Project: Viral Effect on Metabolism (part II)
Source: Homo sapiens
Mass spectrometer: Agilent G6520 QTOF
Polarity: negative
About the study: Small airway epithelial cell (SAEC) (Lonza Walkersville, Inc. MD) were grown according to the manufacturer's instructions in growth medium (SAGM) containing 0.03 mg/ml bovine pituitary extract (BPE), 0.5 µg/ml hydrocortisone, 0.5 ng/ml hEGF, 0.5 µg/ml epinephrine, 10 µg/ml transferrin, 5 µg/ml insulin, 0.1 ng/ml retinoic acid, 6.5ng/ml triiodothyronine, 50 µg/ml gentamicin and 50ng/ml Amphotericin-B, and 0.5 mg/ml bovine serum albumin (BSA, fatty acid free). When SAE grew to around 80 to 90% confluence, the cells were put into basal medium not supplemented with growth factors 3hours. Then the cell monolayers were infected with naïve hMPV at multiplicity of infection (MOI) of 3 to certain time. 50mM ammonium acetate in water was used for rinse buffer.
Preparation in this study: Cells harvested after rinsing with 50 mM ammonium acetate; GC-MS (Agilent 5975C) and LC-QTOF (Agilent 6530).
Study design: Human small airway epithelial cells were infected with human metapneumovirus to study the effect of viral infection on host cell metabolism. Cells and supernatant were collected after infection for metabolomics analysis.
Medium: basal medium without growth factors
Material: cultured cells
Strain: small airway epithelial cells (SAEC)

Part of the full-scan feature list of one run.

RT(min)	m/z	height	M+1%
34.21	276.049	1.2e3	-
34.21	210.924	1.1e3	-
34.22	286.104	1.9e3	-
34.22	269.246	1.2e3	-
34.24	211.064	1.8e3	-
34.24	271.016	1.2e3	-
34.24	407.277	1.1e3	-
34.26	281.246	1.9e3	27
34.29	307.015	1.6e3	-
34.29	365.261	1.3e3	25
34.29	316.062	1.2e3	-
34.31	204.913	1.3e3	-
34.32	119.136	1.3e3	-
34.32	263.098	1.1e3	-
34.37	196.996	1.1e3	-
34.39	291.103	1.2e3	-
34.44	286.047	1.1e3	-
34.46	250.034	1.0e3	-
34.47	325.186	1.1e3	-
34.49	307.012	1.4e3	-
34.51	156.955	1.2e3	-
34.52	286.104	2.0e3	-
34.52	344.986	1.4e3	-
34.52	125.006	1.2e3	-
34.66	365.263	1.3e3	26
34.66	352.855	9.9e2	-
34.67	292.889	1.0e3	-
34.77	325.185	1.3e3	-
34.82	307.016	1.5e3	-
34.82	119.136	1.2e3	-
34.84	344.990	1.2e3	-
34.86	286.912	1.4e3	-
34.92	316.061	1.1e3	-
34.94	448.260	1.1e3	-
